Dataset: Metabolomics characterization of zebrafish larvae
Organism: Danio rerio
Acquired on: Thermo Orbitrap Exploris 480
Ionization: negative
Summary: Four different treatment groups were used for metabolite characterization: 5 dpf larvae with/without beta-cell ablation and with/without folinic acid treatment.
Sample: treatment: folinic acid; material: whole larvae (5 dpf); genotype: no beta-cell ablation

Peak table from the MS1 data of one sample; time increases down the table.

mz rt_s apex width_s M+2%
406.263 119 1.4e5 7 -
211.134 119 1.2e5 6 -
428.248 119 1.2e5 6 -
255.124 119 9.1e4 6 -
237.113 119 6.5e4 6 -
384.185 119 5.3e4 4 -
302.143 120 5.7e5 8 -
316.123 120 3.8e5 8 -
326.143 120 3.5e5 5 -
249.032 120 3.3e5 5 -
349.061 120 2.4e5 6 -
227.830 120 2.0e5 8 -
316.159 120 1.7e5 8 -
513.289 120 1.6e5 9 -
404.248 120 1.4e5 11 -
337.740 120 1.2e5 4 -
314.142 120 1.1e5 6 -
342.138 120 9.9e4 5 -
426.232 120 9.3e4 7 -
795.544 120 9.0e4 8 -
378.102 120 8.7e4 5 -
188.952 120 8.6e4 7 -
490.297 120 8.4e4 5 -
268.040 120 7.5e4 7 -
220.049 120 7.3e4 6 -
402.232 120 7.1e4 8 -
411.181 120 6.0e4 5 -
249.808 120 5.8e4 4 -
276.583 120 5.6e4 3 -
148.907 120 5.6e4 13 -
277.145 121 1.4e5 6 -
337.188 121 1.0e5 15 -
339.145 121 6.7e4 8 -
300.127 121 5.0e5 7 -
314.107 121 3.3e5 7 -
355.159 121 3.2e5 7 -
362.201 121 2.6e5 11 -
213.022 121 2.1e5 6 -
247.810 121 1.7e5 6 -
398.201 121 1.6e5 6 -
213.041 121 1.5e5 6 -
867.511 121 1.1e5 8 -
257.176 121 1.1e5 7 -
224.836 121 1.1e5 6 -
427.031 121 9.9e4 5 -
360.128 121 7.9e4 7 -
185.118 121 6.2e4 8 -
297.137 121 5.4e4 5 -
426.195 123 1.3e5 7 -
295.122 123 8.1e4 6 -
295.807 123 5.9e4 8 -
255.087 124 5.2e5 8 -
378.232 124 4.8e5 6 -
288.128 124 4.0e5 6 -
376.566 124 3.7e5 7 -
357.174 124 3.1e5 7 -
376.065 124 3.1e5 6 -
325.166 124 2.2e5 8 -
392.248 124 1.9e5 6 -
230.013 124 1.6e5 4 -
312.091 124 1.5e5 6 -
375.563 124 1.3e5 6 -
206.033 124 1.3e5 6 -
126.031 124 1.1e5 7 -
317.126 124 6.5e4 7 -
230.578 124 6.0e4 5 -
356.161 124 5.9e4 6 -
215.838 124 5.3e4 6 -
112.015 124 5.3e4 19 -
376.216 124 2.7e5 8 -
416.175 124 1.2e5 5 -
349.939 124 1.1e5 3 -
181.992 124 5.5e4 3 -
346.169 125 4.7e5 10 -
474.217 125 4.5e5 6 -
302.107 125 4.0e5 5 -
343.158 125 3.7e5 6 -
273.186 125 2.9e5 4 -
370.169 125 2.3e5 6 -
314.939 125 1.9e5 6 -
374.201 125 1.8e5 8 -
271.101 125 1.7e5 4 -
362.090 125 1.7e5 6 -
271.228 125 1.3e5 11 -
378.068 125 1.0e5 3 -
298.112 125 8.7e4 6 -
284.096 125 8.7e4 8 -
229.181 125 8.0e4 10 -
797.560 125 7.3e4 7 -
79.956 125 6.5e4 15 -
374.037 125 5.9e4 6 -
529.284 126 3.5e5 7 -
272.096 126 3.2e5 6 -
372.185 126 2.8e5 7 -
442.227 126 1.9e5 6 -
343.086 126 1.8e5 6 -
326.122 126 1.6e5 6 -
468.242 126 9.3e4 8 -
241.087 126 8.9e4 4 -
255.033 126 8.7e4 6 -
162.023 126 6.7e4 9 -
216.011 126 5.6e4 6 -
364.216 126 3.2e5 7 -
423.221 126 7.4e4 6 -
238.870 126 5.5e4 6 -
344.153 127 5.5e5 6 -
137.024 127 4.1e5 6 -
231.549 127 3.6e5 6 -
195.139 127 2.5e5 6 -
318.737 127 2.3e5 13 -
102.010 127 2.2e5 75 -
449.150 127 2.2e5 6 -
341.160 127 1.8e5 6 -
256.029 127 1.2e5 5 -
362.106 127 9.6e4 5 -
361.588 127 9.2e4 8 -
518.243 127 8.1e4 6 -
257.212 127 7.0e4 6 -
158.939 127 5.8e4 10 -
316.739 128 4.9e5 12 -
236.078 128 1.7e5 4 -
527.268 128 1.3e5 8 -
159.066 128 1.3e5 7 -
346.133 128 1.1e5 10 -
360.185 128 1.1e5 7 -
160.935 128 1.1e5 6 -
260.096 128 8.2e4 8 -
270.081 128 7.6e4 6 -
446.258 128 6.9e4 5 -
420.242 128 6.8e4 5 -
288.055 128 5.5e4 6 -
350.201 128 5.2e5 8 -
348.185 128 4.7e5 11 -
277.217 128 2.3e5 7 -
224.541 128 2.1e5 5 -
199.025 128 1.8e5 5 -
247.170 128 7.9e4 15 -
275.201 128 6.8e4 6 -
298.248 129 2.3e5 7 -
296.096 129 1.8e5 6 -
275.165 130 4.7e5 6 -
591.390 130 2.7e5 6 -
135.895 130 2.0e5 10 -
293.212 130 1.8e5 7 -
223.570 130 1.8e5 4 -
239.108 130 1.4e5 5 -
271.155 130 1.3e5 9 -
251.093 130 1.3e5 8 -
322.239 130 9.9e4 7 -
228.993 130 8.2e4 4 -
459.296 130 7.9e4 6 -
315.233 130 7.8e4 6 -
224.804 130 7.5e4 10 -
115.076 130 6.6e4 5 -
279.223 130 5.8e4 7 -
234.872 130 5.3e4 10 -
106.986 130 5.3e4 21 -
136.892 131 4.5e5 13 -
82.954 131 1.1e5 6 -
100.934 131 9.1e4 15 -
201.113 131 8.7e4 6 -
340.796 131 7.6e4 7 -
114.934 131 7.0e4 18 -
240.871 131 6.9e4 7 -
225.186 131 5.9e4 4 -
384.149 131 4.9e5 6 -
295.228 131 4.5e5 6 -
303.233 131 2.7e5 8 -
265.181 131 2.3e5 7 -
271.933 131 2.2e5 4 -
249.186 131 2.1e5 5 -
207.103 131 2.0e5 6 -
357.150 131 1.9e5 6 -
308.154 131 1.8e5 6 -
193.160 131 1.7e5 4 -
192.017 131 1.5e5 6 -
311.259 131 1.4e5 6 -
329.143 131 1.2e5 8 -
393.101 131 1.2e5 4 -
295.134 131 1.2e5 6 -
267.197 131 1.2e5 9 -
267.233 131 1.1e5 10 -
79.958 131 1.0e5 6 -
173.006 131 9.9e4 5 -
258.153 131 9.7e4 9 -
281.212 131 9.2e4 7 -
389.091 131 8.5e4 6 -
438.195 131 8.2e4 7 -
163.113 131 8.1e4 6 -
251.165 131 7.8e4 12 -
368.131 131 7.6e4 6 -
545.316 131 7.5e4 4 -
525.252 131 7.2e4 6 -
271.191 131 6.9e4 10 -
339.291 131 5.5e4 6 -
199.170 132 5.8e5 4 -
329.249 132 5.6e5 8 -
322.169 132 4.8e5 7 -
299.202 132 4.7e5 5 -
253.217 132 4.5e5 7 -
